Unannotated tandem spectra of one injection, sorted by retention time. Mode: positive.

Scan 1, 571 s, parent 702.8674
peaks = {90.9775: 13, 109.1040: 5, 158.9657: 10, 184.0742: 7, 200.9700: 6, 226.9531: 100, 227.9542: 6, 228.9525: 8, 265.9614: 8, 282.9572: 5, 294.9401: 18, 295.9468: 10, 317.1978: 6, 362.9315: 26, 430.9163: 29, 431.9026: 5, 439.5130: 5, 498.9000: 6, 524.8159: 6, 525.8103: 5, 559.1484: 5, 639.3727: 6}

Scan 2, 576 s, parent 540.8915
peaks = {132.9915: 10, 135.0027: 17, 158.9681: 12, 184.9787: 13, 200.9516: 100, 200.9885: 12, 201.9550: 11, 205.0919: 10, 226.9589: 11, 226.9949: 11, 265.9740: 13, 294.8893: 13, 331.2133: 10, 335.1985: 10, 361.8744: 12, 362.9163: 13, 374.9071: 11, 446.9178: 10, 457.3745: 12, 485.4012: 14, 495.4365: 10, 539.2678: 14}

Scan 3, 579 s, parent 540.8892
peaks = {132.9673: 16, 134.8720: 7, 141.0476: 13, 158.9623: 23, 200.9529: 100, 201.9704: 14, 215.0444: 8, 226.9538: 32, 230.0473: 7, 240.0023: 8, 242.9341: 8, 252.8731: 12, 265.9665: 8, 266.9833: 11, 393.2995: 9, 394.3698: 11, 457.8763: 7, 472.2709: 11, 473.3354: 8, 538.6094: 8, 538.8517: 9, 539.3507: 23}

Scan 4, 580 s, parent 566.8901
peaks = {158.9644: 48, 159.9703: 5, 160.0005: 6, 208.9621: 4, 226.9529: 100, 227.9530: 12, 228.9588: 4, 282.2850: 4, 285.1780: 5, 294.9503: 7, 298.9201: 4}

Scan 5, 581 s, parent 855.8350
peaks = {106.9526: 19, 153.9389: 27, 158.9654: 21, 200.9518: 29, 217.0887: 20, 226.9529: 100, 242.9234: 28, 310.9180: 20, 336.9221: 20, 362.9316: 44, 378.9198: 45, 379.9219: 28, 404.9156: 23, 430.9148: 30, 431.9063: 19, 446.8982: 22, 447.9091: 30, 466.5381: 27, 467.5407: 29, 514.8888: 39, 582.8771: 26, 608.8568: 22}

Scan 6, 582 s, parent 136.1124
peaks = {92.0576: 10, 93.0609: 14, 94.0691: 15, 95.0786: 10, 105.0552: 4, 106.0655: 52, 107.0720: 19, 119.0723: 11, 120.0813: 53, 121.0891: 100, 122.0928: 23, 123.0323: 5, 123.0919: 10, 134.0990: 41, 136.1143: 54}

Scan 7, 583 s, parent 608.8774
peaks = {120.9726: 11, 158.9672: 22, 200.9516: 100, 226.9518: 32, 226.9840: 10, 227.9535: 8, 236.1387: 9, 242.9241: 10, 249.1015: 8, 255.9834: 8, 273.1738: 8, 284.2203: 9, 294.9524: 11, 336.2249: 10, 336.9248: 50, 362.9333: 9, 367.1730: 8, 421.2440: 8, 446.9032: 10, 473.3557: 8, 548.2737: 8, 605.3800: 10}

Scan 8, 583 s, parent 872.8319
peaks = {174.9447: 14, 226.9553: 100, 227.9445: 16, 294.9387: 13, 297.0033: 15, 362.9245: 26, 430.9179: 30, 452.5164: 15, 457.3002: 14, 498.9077: 29, 531.8784: 17, 566.8876: 17, 598.8654: 17, 600.1763: 17, 601.1469: 20, 634.8740: 19, 702.8043: 23, 703.8622: 16, 740.8608: 15, 771.8714: 14, 800.8572: 14, 869.7682: 14}

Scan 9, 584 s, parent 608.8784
peaks = {135.0074: 8, 158.9624: 20, 200.9513: 100, 201.9585: 17, 202.9543: 7, 226.9508: 25, 265.9644: 7, 266.9585: 8, 268.9354: 11, 270.9796: 12, 310.9602: 7, 333.1613: 7, 334.2192: 9, 336.9262: 18, 362.9164: 8, 387.2339: 6, 390.1571: 8, 404.9045: 12, 516.8690: 8, 549.2735: 9, 560.4588: 8, 607.2785: 8}

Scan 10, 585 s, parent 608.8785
peaks = {129.9885: 12, 135.0003: 10, 150.0683: 7, 158.9639: 12, 159.9738: 7, 162.9934: 9, 198.9757: 7, 200.9511: 100, 202.9509: 7, 226.9539: 11, 230.9211: 7, 242.9160: 7, 243.9407: 7, 256.0833: 9, 265.9669: 7, 266.9610: 7, 268.9438: 15, 270.9785: 10, 336.9261: 17, 378.9245: 10, 390.9033: 7, 408.2352: 7}

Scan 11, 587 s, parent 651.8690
peaks = {107.9690: 18, 158.9651: 36, 174.9409: 14, 195.9807: 14, 197.9723: 13, 200.9546: 19, 226.9520: 100, 228.9539: 15, 240.9675: 14, 243.9423: 22, 244.9381: 18, 294.9335: 14, 310.9212: 19, 354.1696: 19, 362.9319: 15, 378.9173: 14, 379.9175: 14, 381.1792: 14, 463.0695: 17, 492.8569: 15, 512.4303: 14, 611.4290: 14}

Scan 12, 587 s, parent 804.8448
peaks = {158.9594: 14, 226.9522: 100, 242.9133: 17, 243.9535: 17, 293.1283: 13, 294.9447: 26, 361.2648: 13, 362.9281: 18, 382.3108: 13, 394.8763: 15, 430.9100: 35, 441.2960: 18, 463.8792: 14, 466.5424: 17, 470.9226: 14, 532.8839: 15, 566.8765: 18, 567.8870: 14, 665.9218: 14, 668.8679: 14, 670.9128: 15, 702.8544: 15}

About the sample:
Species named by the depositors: Scleractinia
MS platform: maXis
Preparation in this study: Scrapings from ARMS units extracted and analysed by LC-MS/MS on a Bruker maXis qTOF.
Sample: method: maXis qTOF LC-MS; material: ARMS unit scrapings; setting: coral reef with pH gradient, Papua New Guinea
Study: Papua New Guinea pH gradient ARMS
Keywords: marine, coral, ARMS
Repository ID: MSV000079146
